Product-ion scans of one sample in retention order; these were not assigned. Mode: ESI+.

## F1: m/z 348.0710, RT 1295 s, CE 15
MZ:
204.834 266.833 288.855 277.811 249.826 190.099 112.898 267.847 172.865 265.829 311.916 235.089 209.870 216.839
Int.:
100 91 90 88 77 72 69 52 49 48 46 46 44 43

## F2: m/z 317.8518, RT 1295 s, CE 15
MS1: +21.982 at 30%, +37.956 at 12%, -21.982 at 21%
MZ:
274.843 232.831 234.880 301.851 156.890 204.806 244.869 298.099 142.887 189.836 191.824 250.838 142.950 265.037
Int.:
100 87 83 61 60 56 54 54 53 52 46 46 44 44

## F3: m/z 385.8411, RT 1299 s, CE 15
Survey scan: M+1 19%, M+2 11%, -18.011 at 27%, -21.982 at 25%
MZ:
286.791 184.889 294.787 175.113 255.778 256.846 302.858 175.885 299.831 304.797 313.806 328.885 119.033 208.800
Int.:
100 85 82 80 75 75 75 72 70 70 65 65 62 62

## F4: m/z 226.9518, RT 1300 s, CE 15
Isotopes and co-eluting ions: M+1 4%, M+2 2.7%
MZ:
140.911 193.822 138.933 192.981 149.905 133.909 141.894 150.918 152.922 169.871 128.895
Int.:
100 74 62 59 51 46 46 38 38 38 36

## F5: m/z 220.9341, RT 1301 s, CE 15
MZ:
133.911 132.904 119.076 105.067 130.909 154.890 214.231 111.895 111.890 138.964 116.922 134.901 117.058
Int.:
100 44 33 30 21 20 17 14 14 14 11 11 11

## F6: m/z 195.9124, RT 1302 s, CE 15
MZ:
122.117 156.928 120.955 184.799 106.955 150.917 138.884 149.907 136.933 145.136 145.080 103.939 138.962
Int.:
100 74 60 57 52 52 50 47 47 45 40 36 36

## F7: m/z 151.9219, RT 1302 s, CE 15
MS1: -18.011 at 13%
MZ:
139.338
Int.:
100

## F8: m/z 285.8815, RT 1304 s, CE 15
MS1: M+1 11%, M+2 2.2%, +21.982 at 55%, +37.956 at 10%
MZ:
209.873 227.886 192.871 229.873 211.870 212.866 199.842 132.904 208.092 250.894 228.887 213.861 250.903 268.907
Int.:
100 34 16 15 14 9 8 8 7 6 6 6 6 6

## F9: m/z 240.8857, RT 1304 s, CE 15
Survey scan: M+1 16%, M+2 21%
MZ:
162.911 180.921 131.920 151.910 156.886 228.074 151.949 148.928 171.865 186.137 136.903 137.869 172.864 190.922
Int.:
100 65 59 51 39 39 37 35 35 35 31 31 31 31

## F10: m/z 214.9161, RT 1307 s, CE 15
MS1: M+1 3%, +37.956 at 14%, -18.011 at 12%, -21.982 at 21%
MZ:
191.917
Int.:
100

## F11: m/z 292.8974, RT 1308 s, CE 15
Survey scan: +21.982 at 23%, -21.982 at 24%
MZ:
169.862 232.848 206.904 171.858 186.859 200.843 224.909 163.065 134.890 190.871 235.282 268.848 236.903 203.857
Int.:
100 84 72 64 60 52 45 44 41 39 39 39 37 35

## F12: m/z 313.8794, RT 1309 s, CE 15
MZ:
212.835 191.848 255.867 124.940 189.836 209.851 194.908 233.837 139.887 177.067 205.840 102.093 232.865 180.893
Int.:
100 41 39 38 38 37 36 34 32 32 29 28 26 25

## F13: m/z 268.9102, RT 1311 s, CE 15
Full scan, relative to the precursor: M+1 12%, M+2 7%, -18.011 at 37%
MZ:
209.874 171.860 210.879 192.869 149.906 216.947 190.870 233.852 140.960 208.890 211.879 208.882 235.886 142.913
Int.:
100 40 38 33 30 28 27 26 26 26 26 24 24 23

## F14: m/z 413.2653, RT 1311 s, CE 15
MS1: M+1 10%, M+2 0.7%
MZ:
249.832 151.910 313.962 327.803 279.841 300.887 144.933 327.817 200.881 218.894 292.814 246.219 164.927 311.838
Int.:
100 78 78 67 65 61 52 49 40 40 40 39 35 33

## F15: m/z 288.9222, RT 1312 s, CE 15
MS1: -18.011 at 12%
MZ:
227.882 274.048 229.868 162.873 186.901 211.868 133.015 214.829 196.875 245.855 159.884 193.872 154.898 129.145
Int.:
100 87 85 79 77 77 74 70 69 62 60 60 57 55

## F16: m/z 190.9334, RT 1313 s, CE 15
MZ:
132.903 104.957 152.906 102.971 176.893 150.915 185.230 107.051 128.914 135.045 134.891 167.932 107.046 104.961
Int.:
100 29 23 21 19 18 14 12 12 12 11 11 9 5

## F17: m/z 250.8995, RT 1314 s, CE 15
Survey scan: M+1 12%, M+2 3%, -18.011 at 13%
MZ:
149.906 133.913 223.872 194.918 168.921 214.918 168.111 200.057 178.915 128.114 196.921 151.898 209.927 232.942
Int.:
100 62 61 56 54 53 49 44 43 36 34 33 33 33

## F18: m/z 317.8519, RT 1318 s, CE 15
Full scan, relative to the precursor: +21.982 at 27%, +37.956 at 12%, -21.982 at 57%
MZ:
100.994 184.886 212.873 122.139 233.833 140.922 196.871 302.843 195.914 259.839 209.873 282.855 184.921 205.179
Int.:
100 65 65 61 49 46 42 41 37 37 31 31 30 30

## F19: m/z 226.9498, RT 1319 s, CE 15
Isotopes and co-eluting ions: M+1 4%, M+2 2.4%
MZ:
149.904 149.910 151.923 190.934 156.889 208.882 132.902 197.132 167.869 177.074 157.891 134.901 185.024 164.949
Int.:
100 89 71 69 66 59 56 51 49 49 48 47 47 44

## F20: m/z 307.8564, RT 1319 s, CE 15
MZ:
209.876 209.870 250.900 227.884 210.876 192.870 210.885 268.909 232.825 260.190 152.989 156.143 100.911 198.838
Int.:
100 70 44 37 26 13 11 10 10 8 7 7 6 6

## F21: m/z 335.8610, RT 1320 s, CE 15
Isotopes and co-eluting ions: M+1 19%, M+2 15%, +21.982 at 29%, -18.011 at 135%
MZ:
206.902 248.877 122.947 204.832 317.850 278.827 292.893 187.833 251.866 259.897 192.871 236.850 139.882 279.862
Int.:
100 71 70 61 60 48 47 45 45 44 41 41 40 40

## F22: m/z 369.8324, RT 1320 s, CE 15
MZ:
234.932 192.839 285.120 242.795 251.964 294.829 323.831 214.077 227.790 240.797 284.873 160.912 350.859 248.963
Int.:
100 69 63 61 58 57 55 52 45 42 42 40 40 38

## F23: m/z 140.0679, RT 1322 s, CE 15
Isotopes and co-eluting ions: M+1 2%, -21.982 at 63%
MZ:
128.791 102.708
Int.:
100 33

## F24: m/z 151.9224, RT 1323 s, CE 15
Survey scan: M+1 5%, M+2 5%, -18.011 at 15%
MZ:
139.853 110.061 121.779 138.824
Int.:
100 46 42 33

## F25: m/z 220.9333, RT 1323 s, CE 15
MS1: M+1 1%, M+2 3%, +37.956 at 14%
MZ:
111.891 133.912 141.919 163.900 104.899 132.903 134.911 133.978 154.896 162.932 148.896 154.995 151.918 134.054
Int.:
100 86 66 62 52 52 52 38 38 38 34 30 30 27

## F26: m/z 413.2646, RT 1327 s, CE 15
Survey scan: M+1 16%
MZ:
256.845 395.730 232.838 346.397 347.821 301.833 208.934 326.962 310.799 261.855 326.795 369.828 290.813 302.850
Int.:
100 84 75 73 71 66 63 63 61 59 59 57 55 55

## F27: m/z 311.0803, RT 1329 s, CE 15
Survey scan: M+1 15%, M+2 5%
MZ:
209.874 210.873 250.900 251.901 187.882 171.860 252.885 228.893 187.834 227.885 211.870 211.879 245.898 193.103
Int.:
100 22 17 15 15 10 10 9 9 9 8 7 7 6

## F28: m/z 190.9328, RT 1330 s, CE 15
MZ:
132.904 135.043 132.900 107.048 144.120 156.893 116.961 157.027 152.905 128.894 131.083
Int.:
100 38 22 18 16 12 12 9 9 9 8

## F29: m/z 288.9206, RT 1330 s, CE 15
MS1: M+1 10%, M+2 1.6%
MZ:
229.882 143.915 176.052 232.825 210.868 249.837 212.866 194.877 187.887 132.904 212.879 270.122 232.836 258.117
Int.:
100 85 80 69 60 58 51 46 44 40 39 37 35 35

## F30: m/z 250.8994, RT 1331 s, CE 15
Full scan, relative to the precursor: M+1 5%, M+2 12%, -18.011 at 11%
MZ:
190.937 149.909 167.916 150.915 151.918 132.940 119.037 146.989 133.909 188.862 134.943 133.904 145.095 136.102
Int.:
100 84 80 68 62 52 50 48 48 45 43 40 39 38

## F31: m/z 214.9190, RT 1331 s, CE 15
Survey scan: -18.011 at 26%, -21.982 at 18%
MZ:
141.012 141.058 158.922 116.932 145.079 151.923 158.931 149.097 127.899 129.070 164.871 140.918 149.905 150.916
Int.:
100 96 93 89 89 89 89 86 82 82 79 71 68 64

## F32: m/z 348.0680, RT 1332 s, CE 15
MZ:
204.833 266.833 136.060 310.801 222.847 249.829 132.988 178.979 136.064 228.849 156.855 187.872 267.850 271.770
Int.:
100 28 20 18 17 14 13 13 12 12 12 12 11 11

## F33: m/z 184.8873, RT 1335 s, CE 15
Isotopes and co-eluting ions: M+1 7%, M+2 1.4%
MZ:
129.641
Int.:
100

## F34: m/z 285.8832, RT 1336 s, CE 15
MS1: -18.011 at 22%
MZ:
209.874 227.884 229.874 245.894 212.869 132.917 116.933 206.841 250.901 142.056 198.910 228.880 210.878 184.897
Int.:
100 22 19 16 15 14 12 11 11 10 10 9 9 8

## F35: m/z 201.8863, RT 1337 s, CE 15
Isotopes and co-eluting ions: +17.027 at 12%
MZ:
124.974 157.056 145.909 145.872 146.894
Int.:
100 96 70 66 56

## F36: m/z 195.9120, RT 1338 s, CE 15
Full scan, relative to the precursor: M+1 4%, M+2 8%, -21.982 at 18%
MZ:
113.071 172.084 113.950 157.973 109.049 107.052 177.030
Int.:
100 86 80 71 66 60 51

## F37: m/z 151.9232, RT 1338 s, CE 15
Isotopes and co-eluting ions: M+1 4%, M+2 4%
MZ:
130.157 123.984
Int.:
100 78

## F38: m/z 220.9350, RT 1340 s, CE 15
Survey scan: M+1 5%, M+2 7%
MZ:
132.902 151.921 133.909 141.920 138.966 130.904 164.084 150.915 203.080 130.911 112.115 104.955 165.922 111.893
Int.:
100 82 72 62 51 47 38 37 35 35 31 29 29 28

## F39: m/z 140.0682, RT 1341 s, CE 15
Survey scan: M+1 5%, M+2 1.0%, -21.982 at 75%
MZ:
101.072 120.527 118.795
Int.:
100 69 61

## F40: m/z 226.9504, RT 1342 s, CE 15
MZ:
149.905 132.902 167.914 130.066 185.888 167.920 127.099 138.966 180.802 169.868 187.875 146.073 124.115 184.887
Int.:
100 59 40 35 27 25 24 24 23 21 21 19 18 17

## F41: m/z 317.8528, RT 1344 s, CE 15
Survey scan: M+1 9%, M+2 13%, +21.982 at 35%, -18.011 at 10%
MZ:
253.849 130.980 175.008 292.810 277.321 206.823 246.105 178.078 124.989 170.860 204.824 234.829 258.097 220.880
Int.:
100 91 91 80 77 75 75 66 64 64 64 61 61 61

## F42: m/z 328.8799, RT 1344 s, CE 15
MZ:
287.849 199.833 290.852 232.858 232.830 306.857 288.851 289.848 249.838 254.803 305.861 252.839 270.848 204.835
Int.:
100 43 18 17 16 15 14 14 14 13 13 12 12 12

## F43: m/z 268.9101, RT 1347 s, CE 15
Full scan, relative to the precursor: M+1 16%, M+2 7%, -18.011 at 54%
MZ:
171.857 210.881 192.869 160.913 209.870 227.892 210.921 156.897 169.061 144.070 208.901 189.872 242.923 127.866
Int.:
100 92 73 55 55 44 39 36 34 29 27 26 25 24

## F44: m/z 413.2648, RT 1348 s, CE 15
MZ:
326.149 196.898 162.941 214.889 218.874 278.918 316.845 409.184 266.842 298.806 204.938 354.760 380.785 370.795
Int.:
100 95 91 86 79 72 72 67 65 65 65 63 60 58

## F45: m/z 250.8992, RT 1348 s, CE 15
MZ:
139.861 133.911 167.918 152.908 170.868 119.036 148.909 177.901 205.122 140.955 133.157 148.916 216.976 153.921
Int.:
100 90 82 66 64 64 62 62 60 54 52 50 50 48

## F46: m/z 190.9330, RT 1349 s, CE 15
MZ:
135.046 150.913 132.904 130.929 162.170 152.903 134.890 129.896 154.081 133.105 135.892 155.099 107.048
Int.:
100 87 85 58 58 56 42 39 39 37 37 32 24

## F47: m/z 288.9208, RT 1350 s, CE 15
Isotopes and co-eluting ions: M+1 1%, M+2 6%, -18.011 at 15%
MZ:
212.873 229.872 211.868 221.839 209.872 267.882 128.894 211.878 262.894 212.867 121.052 159.030 190.994 230.044
Int.:
100 82 68 65 64 55 49 33 32 31 31 31 31 30

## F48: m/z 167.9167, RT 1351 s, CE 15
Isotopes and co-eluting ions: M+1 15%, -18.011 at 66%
MZ:
118.067 144.525
Int.:
100 90

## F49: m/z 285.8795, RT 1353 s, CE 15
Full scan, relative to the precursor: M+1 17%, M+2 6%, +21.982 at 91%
MZ:
209.874 245.897 228.887 229.870 227.885 211.866 253.825 128.891 117.931 227.880 171.049 172.865 232.079 109.048
Int.:
100 12 11 9 9 9 8 8 8 7 6 6 6 6

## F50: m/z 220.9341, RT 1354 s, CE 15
MZ:
149.856 133.910 111.892 189.938 150.903 120.954 168.923
Int.:
100 81 52 29 26 25 20

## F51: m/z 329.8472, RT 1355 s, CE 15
MZ:
249.830 269.845 289.836 289.826 287.850 196.888 276.846 217.843 233.826 177.027 178.096 228.830 268.846 249.839
Int.:
100 85 79 60 59 52 49 47 41 39 39 39 39 39

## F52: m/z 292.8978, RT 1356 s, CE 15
MZ:
258.899 233.832 253.878 213.846 209.870 209.877 203.865 251.853 229.903 141.101 227.889 167.138 252.832 111.055
Int.:
100 72 69 56 55 55 52 52 47 45 44 42 41 39

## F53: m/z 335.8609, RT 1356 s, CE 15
MZ:
188.839 206.900 114.953 134.908 317.848 251.850 232.891 140.957 190.837 260.827 252.843 224.903 266.892 206.838
Int.:
100 67 56 51 46 46 41 39 39 39 37 34 34 33

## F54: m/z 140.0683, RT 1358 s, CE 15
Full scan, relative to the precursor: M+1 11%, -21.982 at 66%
MZ:
113.637 116.207 112.717 101.027
Int.:
100 73 70 63

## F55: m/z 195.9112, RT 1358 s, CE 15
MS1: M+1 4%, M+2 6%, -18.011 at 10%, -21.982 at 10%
MZ:
120.955 168.060 137.989 138.958 118.921 172.928 157.057 109.901 161.870
Int.:
100 83 76 76 66 58 57 55 52

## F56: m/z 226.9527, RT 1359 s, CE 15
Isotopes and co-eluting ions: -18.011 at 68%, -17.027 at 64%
MZ:
132.904 167.918 192.976 145.908 132.900 156.890 150.920 155.061 149.906 186.980 134.900 140.897 148.921 116.909
Int.:
100 90 48 39 33 33 31 31 28 23 19 18 18 16

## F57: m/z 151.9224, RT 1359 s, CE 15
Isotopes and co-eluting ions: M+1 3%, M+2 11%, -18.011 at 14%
MZ:
124.049
Int.:
100

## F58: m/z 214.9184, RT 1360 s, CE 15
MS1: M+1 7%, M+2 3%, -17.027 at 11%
MZ:
133.912 195.905 140.921 154.902 156.071 140.916 111.869 136.900 151.924 174.225
Int.:
100 38 24 24 24 23 21 21 21 20

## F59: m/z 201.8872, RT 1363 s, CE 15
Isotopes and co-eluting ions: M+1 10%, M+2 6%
MZ:
137.167 186.162 186.103
Int.:
100 78 51

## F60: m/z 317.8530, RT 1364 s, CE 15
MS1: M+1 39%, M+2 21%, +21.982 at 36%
MZ:
233.856 172.865 257.886 212.837 213.844 198.827 162.057 211.853 116.932 238.870 249.832 286.990 252.829 175.831
Int.:
100 92 56 53 51 51 49 47 46 46 46 46 44 39

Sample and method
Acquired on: Waters SYNAPT G2-S
